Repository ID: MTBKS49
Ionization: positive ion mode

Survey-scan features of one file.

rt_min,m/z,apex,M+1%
2.59,195.124,5.7e1,-
2.59,130.087,5.4e1,-
2.59,380.847,5.2e1,-
2.59,162.064,4.9e1,-
2.60,132.088,8.3e1,-
2.60,308.135,7.9e1,-
2.60,194.087,1.6e2,-
2.60,139.991,6.4e1,-
2.65,177.056,4.2e1,-
2.66,770.191,5.6e1,-
2.66,433.135,2.0e2,-
2.66,271.075,7.2e1,-
2.66,147.942,6.5e1,-
2.66,137.967,6.1e1,-
2.66,114.958,6.0e1,-
2.66,434.131,4.9e1,-
2.67,113.966,1.1e2,-
2.68,186.972,1.5e2,-
2.69,184.987,1.9e2,18
2.69,158.964,1.6e2,-
2.69,154.970,8.3e1,-
2.69,139.990,7.8e1,-
2.69,206.046,4.3e1,-
2.69,281.057,4.0e1,-
2.70,130.969,4.5e1,-
2.71,471.107,6.5e1,-
2.71,158.082,6.9e1,-
2.72,140.954,7.2e1,-
2.72,341.140,4.1e1,-
2.77,204.108,8.2e1,-
2.77,575.034,7.6e1,-
2.77,770.127,6.4e1,-
2.78,896.139,2.0e2,32
2.78,539.027,2.0e2,-
2.78,935.175,1.5e2,-
2.78,170.101,1.4e2,-
2.78,367.125,1.4e2,-
2.78,879.251,1.3e2,-
2.78,937.179,1.1e2,39
2.78,698.084,1.1e2,-
2.78,773.110,8.5e1,-
2.78,295.022,6.3e1,-
2.78,695.099,6.0e1,-
2.78,451.062,6.0e1,-
2.78,359.976,5.8e1,-
2.78,700.083,5.7e1,-
2.78,361.973,5.1e1,-
2.78,748.069,4.8e1,-
2.78,422.130,4.8e1,-
2.78,460.063,4.6e1,-
2.78,608.112,4.4e1,-
2.78,532.030,4.1e1,-
2.78,772.116,3.9e1,-
2.79,850.136,1.5e2,43
2.79,367.130,1.4e2,38
2.79,365.978,9.1e1,-
2.79,836.119,8.7e1,-
2.79,575.028,7.7e1,-
2.79,726.130,6.2e1,-
2.79,721.133,6.0e1,67
2.79,298.010,5.9e1,-
2.79,371.032,5.5e1,-
2.79,362.974,5.3e1,-
2.79,171.109,5.1e1,-
2.79,199.061,5.1e1,-
2.79,1142.995,5.0e1,-
2.79,145.052,4.9e1,-
2.79,531.102,4.7e1,-
2.79,332.138,4.4e1,-
2.80,449.068,5.7e1,-
2.80,373.978,5.1e1,-
2.80,250.002,4.3e1,-
2.82,149.937,4.9e1,-
2.83,182.963,5.3e1,-
2.85,353.076,1.6e2,-
2.85,459.049,1.5e2,-
2.85,350.070,1.1e2,-
2.85,320.141,5.6e1,-
2.85,193.019,5.1e1,-
2.86,314.184,9.6e1,-
2.86,461.049,7.8e1,-
2.86,355.070,7.4e1,-
2.86,137.062,7.0e1,-
2.87,182.967,5.8e1,-
2.88,570.108,1.4e2,-
2.88,186.981,9.6e1,-
2.88,142.992,4.8e1,-
2.88,571.119,4.6e1,-
2.88,546.295,7.5e1,-
2.89,543.129,4.9e1,29
2.90,281.001,5.9e1,-
2.91,434.017,1.9e2,-
2.91,285.990,1.7e2,-
2.91,157.977,1.5e2,-
2.91,350.991,1.3e2,-
2.91,435.026,1.3e2,-
2.91,244.978,1.0e2,-
2.91,430.024,1.0e2,-
2.91,213.037,9.9e1,-
2.91,352.987,6.5e1,-
